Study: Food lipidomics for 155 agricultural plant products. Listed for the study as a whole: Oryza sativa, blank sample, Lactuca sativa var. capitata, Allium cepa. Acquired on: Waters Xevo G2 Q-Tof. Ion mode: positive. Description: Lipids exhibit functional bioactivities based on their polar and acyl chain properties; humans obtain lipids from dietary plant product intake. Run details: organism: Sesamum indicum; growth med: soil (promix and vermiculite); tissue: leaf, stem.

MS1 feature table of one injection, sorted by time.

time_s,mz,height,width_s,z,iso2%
3,190.955,4.9e2,6,-,-
4,171.148,6.5e2,8,-,-
4,170.130,5.9e2,2,-,-
5,158.149,3.3e2,2,-,-
5,149.933,4.3e2,3,-,-
7,147.929,5.5e2,4,-,-
7,144.984,4.6e2,3,-,-
8,128.106,2.7e2,2,-,-
8,149.924,3.1e2,4,-,-
9,182.990,3.9e2,1,-,-
9,188.961,5.0e2,2,-,-
9,155.973,3.0e2,1,-,-
9,147.933,6.6e2,4,-,-
10,190.959,5.7e2,10,-,-
11,170.129,5.9e2,3,1,-
11,147.927,4.7e2,3,-,-
12,188.958,5.0e2,4,-,-
12,170.134,3.4e2,2,-,-
12,169.135,3.7e2,2,-,-
13,144.982,7.1e2,1,-,-
13,149.935,6.5e2,2,-,-
13,171.146,7.6e2,9,1,-
14,251.183,3.6e2,2,-,-
14,647.190,7.5e2,7,-,-
14,679.143,5.3e2,5,-,-
15,751.164,8.9e2,3,-,-
15,291.082,5.4e2,7,-,-
16,485.164,1.6e3,6,-,-
16,493.131,1.4e3,6,-,-
16,640.224,1.3e3,6,-,-
16,203.115,1.3e3,7,-,-
16,104.108,1.3e3,4,-,-
16,170.066,1.2e3,6,-,-
16,261.094,6.1e2,7,-,-
16,656.245,5.3e2,4,-,-
16,447.108,4.4e2,8,-,-
16,138.091,3.5e2,5,-,-
16,213.075,3.3e2,6,-,-
16,118.088,3.3e2,10,-,-
17,155.155,1.0e3,4,-,-
17,147.044,6.4e2,8,-,-
17,189.098,6.1e2,4,-,-
17,638.213,5.7e2,5,-,-
17,149.059,5.1e2,6,-,-
17,145.053,3.6e2,8,-,-
18,182.190,1.5e3,5,-,-
18,309.096,1.4e3,8,-,-
18,259.079,9.0e2,5,-,-
18,430.167,6.9e2,6,-,-
18,223.096,6.7e2,7,-,-
18,227.091,6.5e2,8,-,-
18,567.156,5.4e2,7,-,-
18,610.256,4.8e2,8,-,-
19,191.070,1.4e3,7,-,-
19,243.083,1.2e3,7,-,-
19,190.098,7.7e2,4,-,-
19,181.082,6.6e2,7,-,-
19,626.251,6.5e2,7,-,-
19,172.134,5.4e2,5,-,-
19,193.048,5.0e2,6,-,-
19,672.267,4.3e2,8,-,-
19,155.108,4.2e2,8,-,-
19,198.123,4.1e2,6,-,-
19,231.087,3.1e2,7,-,-
20,754.291,1.1e3,8,-,-
20,147.933,8.2e2,7,-,-
20,206.067,5.8e2,4,-,-
20,167.109,5.8e2,8,-,-
20,139.037,4.4e2,4,-,-
20,179.070,4.1e2,6,-,-
20,689.360,3.3e2,7,-,-
20,195.103,3.2e2,6,-,-
20,247.132,2.8e2,6,-,-
21,685.429,1.4e3,9,1,-
21,391.180,8.7e2,7,-,-
21,155.102,5.9e2,3,-,-
21,241.142,4.9e2,3,-,-
21,375.104,3.7e2,7,-,-
21,249.151,3.2e2,8,-,-
21,199.095,2.7e2,7,-,-
22,469.334,8.3e2,2,-,-
22,251.162,3.7e2,4,-,-
22,631.377,3.0e2,8,-,-
22,124.040,2.9e2,5,-,-
22,226.147,6.4e2,5,-,-
22,193.129,6.4e2,5,-,-
22,163.133,4.0e2,4,-,-
22,139.113,3.5e2,9,-,-
22,397.070,3.0e2,3,-,-
23,276.196,1.3e3,2,-,-
23,178.121,1.3e3,6,-,-
23,243.085,6.5e2,2,-,-
23,226.181,6.0e2,4,-,-
23,291.198,5.7e2,3,-,-
23,712.286,4.8e2,3,-,-
23,485.316,4.0e2,4,-,-
23,257.126,3.4e2,5,-,-
23,237.146,4.6e2,5,-,-
23,163.113,3.8e2,5,-,-
23,545.341,3.0e2,5,-,-
